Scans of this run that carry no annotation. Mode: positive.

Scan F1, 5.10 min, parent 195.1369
150.0495 (100),
134.0567 (56),
179.0950 (56),
151.0596 (47),
134.0919 (37),
138.9522 (35),
103.0573 (35),
120.0781 (35),
133.9813 (33),
168.9258 (33),
156.9610 (29),
136.0698 (29),
150.1201 (26),
150.0909 (22),
160.8400 (13)

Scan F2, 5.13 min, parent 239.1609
171.1042 (100),
134.9415 (68),
156.0806 (55),
129.0716 (54),
210.0473 (40),
196.1169 (36),
168.0759 (30),
139.9301 (29),
153.1200 (28),
66.0286 (26),
150.1300 (26),
170.0948 (26),
127.0737 (24),
231.0940 (24),
137.0584 (23),
205.0210 (23),
152.9772 (22),
172.0758 (22),
184.1099 (21),
194.9063 (21),
46.0612 (20),
212.9244 (20),
154.0796 (19),
119.0878 (12),
178.8087 (5)

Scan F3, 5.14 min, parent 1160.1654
239.1582 (100),
944.0073 (31),
241.1113 (26),
604.0760 (26),
99.9552 (24),
155.0248 (24),
240.1658 (21),
235.2181 (21),
925.5803 (20),
957.3729 (20),
157.0960 (19),
239.0832 (18),
245.1407 (17),
885.5903 (17),
808.8932 (17),
914.5924 (16),
130.0912 (16),
818.2776 (16),
871.9196 (15),
899.1523 (15),
933.6393 (15),
409.1611 (14),
536.7556 (14),
567.9296 (14),
912.6793 (14),
980.9119 (14),
1027.7178 (14),
1052.0366 (14)

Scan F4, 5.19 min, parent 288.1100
288.1138 (100),
273.0889 (16),
270.0962 (14),
144.0425 (13),
142.0689 (12),
205.0238 (12),
209.8829 (12),
143.0790 (12),
127.9299 (11),
271.0982 (11),
143.0028 (11),
185.1164 (11),
247.2832 (11),
143.0599 (10),
226.0687 (10),
242.0836 (10),
167.0556 (10),
169.0723 (10),
230.1841 (10),
286.0988 (10),
236.9398 (9),
284.8150 (9),
185.0665 (9),
186.0832 (9),
200.9969 (9),
273.1403 (9),
275.0945 (9),
113.0605 (8)

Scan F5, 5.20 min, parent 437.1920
437.1902 (100),
372.3984 (15),
294.1816 (15),
303.1155 (15),
150.8648 (11),
197.0796 (10),
208.9064 (10),
251.9906 (10),
301.3459 (10),
362.8504 (10),
304.1219 (10),
305.1258 (10),
166.0306 (9),
181.1074 (9),
243.0943 (9),
378.4415 (9),
156.9811 (9),
183.0357 (8),
282.8565 (8),
324.9506 (8),
162.8149 (8),
178.9044 (8),
324.1116 (8),
320.9553 (8),
345.8011 (8),
269.9684 (8),
266.1330 (8),
99.0616 (7)

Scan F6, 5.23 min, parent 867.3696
453.1639 (100),
455.1616 (25),
454.1693 (24),
456.1656 (10),
437.1987 (6),
457.1801 (5),
202.1100 (4),
452.8733 (4),
688.3651 (4),
296.1992 (4),
324.9793 (4),
689.2531 (4),
349.7318 (4),
365.0033 (4),
451.8234 (4),
722.0099 (3),
181.7991 (3),
339.8752 (3),
405.1886 (3),
450.5509 (3),
133.9813 (3),
241.0381 (3),
352.4169 (3),
369.0834 (3),
438.2039 (3),
454.9893 (3),
653.8524 (3),
438.8659 (3)

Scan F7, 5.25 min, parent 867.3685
453.1631 (100),
454.1666 (44),
455.1640 (19),
437.1890 (11),
358.7071 (10),
438.1949 (9),
159.1658 (9),
203.0676 (8),
336.1209 (8),
338.6911 (8),
347.9772 (8),
431.9676 (7),
308.9987 (7),
349.0919 (7),
520.1423 (7),
712.7450 (7),
226.9552 (7),
410.8414 (7),
610.7518 (7),
219.7834 (7),
453.9880 (7),
516.1599 (6),
547.2925 (6),
611.0667 (6),
119.0964 (6),
215.1256 (6),
358.4207 (6),
107.9699 (6)

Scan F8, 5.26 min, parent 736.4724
437.1879 (100),
438.1939 (31),
435.9687 (9),
330.9375 (8),
343.1230 (8),
439.1957 (8),
434.1711 (8),
385.8614 (7),
536.7737 (7),
389.3724 (7),
379.8678 (6),
569.7949 (6),
537.3734 (6),
585.4319 (6),
196.2172 (6),
567.0995 (6),
319.1785 (6),
400.1324 (6),
418.8844 (6),
538.7446 (6),
208.9467 (5),
439.2215 (5),
451.1765 (5),
607.9415 (5),
636.3767 (5),
506.7837 (5),
365.0985 (5),
438.9827 (5)

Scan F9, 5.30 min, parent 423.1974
423.1954 (100),
174.9333 (30),
233.9041 (27),
296.1376 (26),
196.9678 (26),
250.9427 (25),
303.1487 (22),
378.4686 (22),
284.1703 (21),
147.0800 (20),
202.0931 (20),
222.9402 (20),
215.0351 (19),
299.1525 (19),
275.1602 (18),
107.9182 (18),
343.8570 (17),
337.1689 (17),
242.9232 (16),
331.0207 (16),
377.2035 (16),
252.1518 (16),
227.8136 (15),
265.1760 (15),
240.8558 (14),
309.8810 (14),
220.9268 (13),
367.9029 (5)

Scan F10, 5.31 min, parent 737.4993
737.4985 (100),
440.4476 (16),
294.8853 (13),
540.7976 (13),
406.8811 (13),
642.9761 (12),
720.3638 (12),
719.0502 (12),
627.9394 (11),
565.1766 (11),
731.6311 (11),
437.2662 (11),
332.2168 (10),
538.7491 (10),
720.6896 (10),
732.7836 (10),
734.8702 (9),
257.0457 (9),
400.0647 (9),
449.9132 (9),
328.2274 (9),
643.5162 (9),
677.3285 (9),
437.2065 (8),
723.0801 (8),
408.3117 (8),
733.8077 (8),
339.0061 (7)

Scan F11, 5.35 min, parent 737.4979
737.5006 (100),
244.9414 (12),
723.2305 (11),
707.4099 (11),
313.3842 (10),
401.8824 (9),
399.1579 (9),
453.7975 (9),
300.9559 (9),
442.7735 (9),
588.8807 (9),
506.9051 (9),
286.1400 (8),
291.1378 (8),
524.2863 (8),
612.7509 (8),
280.8819 (8),
705.4155 (8),
394.1434 (8),
438.1910 (8),
297.1731 (7),
602.2136 (7),
316.3120 (7),
500.7799 (7),
704.6756 (7),
292.1406 (7),
392.8011 (7),
256.9662 (7)

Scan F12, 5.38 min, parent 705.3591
437.1872 (100),
291.1506 (34),
438.2010 (28),
438.1951 (27),
151.1144 (25),
403.8319 (25),
439.2100 (22),
574.7566 (22),
243.7435 (21),
554.7589 (21),
290.2148 (21),
440.1932 (21),
632.7471 (20),
679.6984 (20),
482.5799 (20),
515.9161 (20),
183.8959 (20),
574.0268 (19),
519.2125 (19),
294.1546 (18),
310.9859 (18),
508.8024 (18),
437.0086 (17),
273.1107 (17),
549.5208 (17),
389.9384 (16),
531.8972 (16),
563.6545 (16)

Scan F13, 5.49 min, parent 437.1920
437.1928 (100),
303.1204 (61),
91.0794 (46),
217.9079 (46),
257.1032 (44),
350.8755 (41),
273.9994 (39),
105.0694 (37),
368.8771 (36),
382.1872 (36),
216.1164 (33),
304.0435 (33),
133.0601 (32),
346.2714 (32),
154.0844 (31),
258.1575 (31),
267.9806 (31),
296.1753 (31),
120.0868 (30),
212.9940 (30),
273.9368 (30),
275.0916 (30),
222.9135 (27),
283.2618 (27),
295.2068 (27),
202.1044 (26),
229.0892 (25),
292.0622 (25)

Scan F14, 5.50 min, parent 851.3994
437.1904 (100),
438.1972 (27),
808.0139 (11),
292.0928 (9),
500.7307 (9),
501.0157 (9),
200.9403 (9),
359.9484 (9),
807.9882 (9),
350.8718 (8),
458.8227 (8),
750.8627 (8),
317.9742 (8),
112.8404 (8),
276.9759 (8),
160.9865 (8),
246.9326 (7),
451.9691 (7),
493.3690 (7),
812.7240 (7),
672.7159 (7),
676.9868 (7),
439.2043 (7),
440.1930 (7),
226.9912 (7),
342.0252 (7),
345.9122 (7),
406.8612 (7)

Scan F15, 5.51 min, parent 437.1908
173.0065 (100),
286.9620 (100),
395.2307 (92),
173.1008 (90),
227.1292 (90),
324.1082 (90),
281.2221 (85),
133.0735 (84),
194.0624 (80),
234.1082 (80),
303.1263 (80),
199.2202 (79),
329.9896 (79),
151.0728 (77),
191.9223 (75),
210.8355 (74),
212.0018 (69),
243.9734 (69),
325.1266 (69),
128.9472 (67),
185.0041 (67),
106.0612 (66),
150.0275 (66),
363.2830 (64),
211.1014 (59),
238.8246 (59),
274.9953 (59),
200.1596 (57)

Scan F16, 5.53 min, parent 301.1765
212.2362 (100),
134.0941 (41),
133.0751 (41),
164.9833 (38),
249.1016 (38),
201.1180 (36),
224.0053 (36),
218.0165 (35),
75.9729 (33),
192.0104 (33),
193.0101 (33),
221.0570 (33),
177.9047 (32),
269.7983 (31),
174.9991 (30),
230.9364 (30),
160.0861 (29),
200.1398 (29),
119.0703 (27),
231.1119 (27),
167.0014 (26),
186.0532 (26),
186.9828 (26),
273.8082 (26),
297.1042 (26),
242.1518 (23),
225.1088 (23),
261.0821 (20)

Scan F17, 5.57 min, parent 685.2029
354.0960 (100),
356.0918 (47),
355.1013 (25),
300.0310 (16),
298.0324 (13),
286.3082 (12),
339.0868 (11),
350.0260 (11),
175.9998 (11),
354.2689 (10),
453.0089 (10),
277.7383 (10),
297.0245 (10),
208.9236 (9),
538.0148 (9),
100.0666 (9),
217.1446 (9),
379.0341 (9),
174.8991 (9),
357.0994 (9),
199.0881 (9),
299.0357 (9),
353.1534 (9),
350.2680 (8),
377.8455 (8),
565.0111 (8),
288.1432 (8),
437.2122 (8)

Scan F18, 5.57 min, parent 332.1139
154.0151 (100),
123.0437 (34),
276.0504 (32),
233.0265 (27),
156.0136 (26),
98.9997 (25),
213.0760 (24),
141.0208 (23),
168.0164 (19),
180.9816 (18),
95.8803 (17),
142.0783 (17),
234.0411 (17),
108.0464 (16),
168.0784 (16),
155.0222 (16),
94.0648 (16),
185.0788 (16),
253.1047 (16),
139.0602 (15),
167.0698 (15),
238.0746 (15),
123.1134 (15),
132.8341 (15),
138.0574 (15),
178.0376 (15),
215.0847 (15),
230.0388 (15)

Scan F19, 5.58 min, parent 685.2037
354.0966 (100),
355.1024 (47),
356.0919 (41),
423.0462 (20),
645.5838 (19),
182.8664 (18),
290.0658 (17),
374.0870 (16),
423.1444 (15),
475.2148 (15),
298.0384 (14),
516.7440 (14),
372.1301 (13),
448.8421 (13),
340.1399 (13),
406.9740 (13),
429.0442 (13),
353.1501 (13),
300.0242 (12),
316.0432 (12),
601.1935 (12),
297.9448 (12),
319.2180 (12),
369.1069 (12),
458.7763 (12),
357.0931 (11),
517.3731 (11),
632.9327 (11)

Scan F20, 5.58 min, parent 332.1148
154.0161 (100),
156.0145 (93),
213.0798 (59),
276.0545 (43),
241.1002 (38),
270.9082 (36),
157.0861 (35),
180.0699 (35),
231.9572 (35),
123.8899 (32),
167.0677 (32),
195.0676 (32),
292.1203 (32),
124.0451 (31),
127.0154 (31),
155.0199 (31),
212.0657 (31),
123.0420 (30),
169.0787 (28),
204.0163 (28),
247.1362 (28),
256.0992 (28),
278.0501 (28),
114.0109 (28),
271.1441 (26),
198.0590 (26),
222.0943 (26),
172.8967 (25)

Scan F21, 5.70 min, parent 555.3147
289.1541 (100),
233.0873 (83),
155.0546 (44),
290.1690 (43),
397.1803 (43),
357.9466 (39),
265.1149 (36),
373.2022 (36),
310.1338 (35),
243.0885 (33),
340.8194 (33),
234.0932 (32),
413.9178 (32),
88.0413 (31),
98.9846 (31),
154.9594 (31),
177.0354 (31),
332.2682 (31),
137.0958 (29),
255.2301 (29),
368.8853 (29),
290.1505 (27),
327.0858 (26),
329.2059 (26),
145.0428 (25),
290.1562 (25),
396.2130 (24),
474.1828 (24)

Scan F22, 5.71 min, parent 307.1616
305.1173 (100),
261.1405 (47),
202.1273 (43),
172.1230 (40),
154.9357 (39),
194.0543 (38),
207.0152 (38),
225.1511 (37),
123.9609 (34),
288.2011 (34),
92.9333 (33),
305.1903 (31),
250.1429 (30),
234.0354 (29),
185.0937 (29),
220.1351 (29),
148.0740 (26),
211.7557 (26),
224.2053 (24),
276.1355 (23),
211.1190 (21),
108.0094 (21),
258.8491 (15)

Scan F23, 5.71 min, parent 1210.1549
289.1510 (100),
830.8004 (21),
233.0890 (20),
290.1545 (20),
291.8721 (20),
205.0724 (20),
291.1551 (20),
369.1949 (19),
829.0458 (19),
863.6531 (19),
1040.7766 (19),
213.1483 (18),
411.1446 (18),
224.8197 (17),
647.8922 (17),
934.8203 (17),
949.3170 (17),
876.6343 (16),
919.5959 (16),
663.6977 (16),
157.0811 (15),
307.1616 (15),
943.9916 (15),
948.7773 (15),
1112.0565 (15),
139.9137 (15),
288.1673 (15),
653.8128 (15)

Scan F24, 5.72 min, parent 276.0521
123.0432 (100),
156.0133 (99),
154.0166 (54),
108.9692 (46),
101.0000 (43),
195.0760 (40),
161.0523 (38),
52.9053 (37),
163.0285 (36),
116.0086 (34),
235.9545 (34),
192.0935 (33),
200.9519 (32),
111.0652 (30),
219.0054 (30),
159.1534 (29),
187.1247 (28),
203.0225 (28),
95.0462 (27),
160.9866 (27),
202.0142 (27),
167.0766 (26),
143.0767 (25),
189.0081 (25),
132.0898 (24),
213.0640 (24),
260.1251 (24),
114.0128 (23)

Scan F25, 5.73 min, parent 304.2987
212.2414 (100),
214.1461 (61),
196.9514 (52),
254.9284 (48),
176.1334 (47),
216.0698 (46),
177.1201 (44),
125.0024 (42),
172.1099 (42),
193.8824 (40),
296.9092 (40),
245.9799 (38),
138.9899 (37),
243.1412 (37),
295.1182 (30),
178.9712 (28),
159.0605 (24)

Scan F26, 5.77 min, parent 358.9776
116.0523 (100),
257.0497 (58),
324.1836 (57),
229.9879 (54),
245.0753 (52),
115.9999 (45),
235.2273 (44),
134.0989 (42),
339.2117 (42),
117.0613 (40),
198.0645 (40),
210.0458 (39),
198.0393 (38),
329.1768 (37),
333.2264 (37),
224.0860 (34),
240.1369 (33),
239.9721 (32),
256.1150 (32),
162.0844 (30),
201.0703 (22),
231.9693 (22),
241.1465 (20),
211.0350 (15),
325.0478 (5)

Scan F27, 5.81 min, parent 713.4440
713.4418 (100),
407.1803 (21),
522.2741 (18),
113.9278 (15),
255.8858 (15),
331.1588 (15),
437.1212 (15),
323.1346 (14),
156.0724 (13),
125.0580 (12),
280.8220 (12),
471.7328 (12),
261.1051 (12),
473.0695 (12),
158.9626 (11),
216.0903 (11),
429.0525 (11),
561.7899 (11),
569.7623 (11),
535.9585 (11),
473.8361 (10),
320.0471 (10),
447.5106 (10),
710.4310 (10),
356.8778 (10),
587.0953 (10),
329.0000 (9),
520.8151 (9)

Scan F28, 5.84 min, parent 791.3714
407.1781 (100),
408.1825 (29),
409.1898 (11),
413.2258 (9),
273.1044 (8),
497.2236 (7),
209.0736 (7),
108.9942 (7),
380.9282 (7),
256.2968 (7),
339.1533 (7),
214.0879 (6),
323.2170 (6),
539.2723 (6),
407.0104 (6),
529.2798 (6),
549.7500 (6),
667.1893 (6),
411.0963 (6),
394.0016 (5),
116.9968 (5),
666.6033 (5),
774.6597 (5),
195.7939 (5),
266.1660 (5),
399.0509 (5),
503.1528 (5),
533.1378 (5)

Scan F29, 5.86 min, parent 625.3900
625.3857 (100),
289.1713 (19),
375.2115 (19),
622.4260 (19),
145.0977 (18),
462.0600 (18),
127.0399 (17),
279.1265 (17),
347.9921 (17),
318.9439 (16),
303.1384 (15),
326.1897 (15),
513.2610 (15),
362.8619 (15),
199.0881 (15),
566.5972 (15),
226.9433 (14),
307.1443 (14),
422.2233 (14),
535.0919 (14),
623.4121 (14),
229.9214 (14),
307.2832 (14),
422.7961 (13),
423.7174 (13),
447.8849 (13),
231.1725 (13),
323.8179 (13)

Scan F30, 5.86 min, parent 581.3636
581.3619 (100),
305.0891 (8),
230.1131 (8),
234.0716 (8),
303.1488 (8),
313.1938 (8),
394.3250 (7),
161.8538 (7),
455.2400 (7),
299.8208 (7),
142.0588 (7),
493.3160 (6),
127.0367 (6),
542.2614 (6),
136.9744 (6),
424.8120 (6),
133.0682 (6),
260.1183 (6),
297.1798 (6),
331.1727 (6),
359.1332 (6),
170.0894 (6),
171.0642 (6),
201.0730 (6),
132.9833 (5),
199.0938 (5),
320.1785 (5),
495.9011 (5)

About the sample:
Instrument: maXis
Run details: run type: standard; dose: 10 µM; extract: methanol
Title: NIH Pharmacologically Active Library
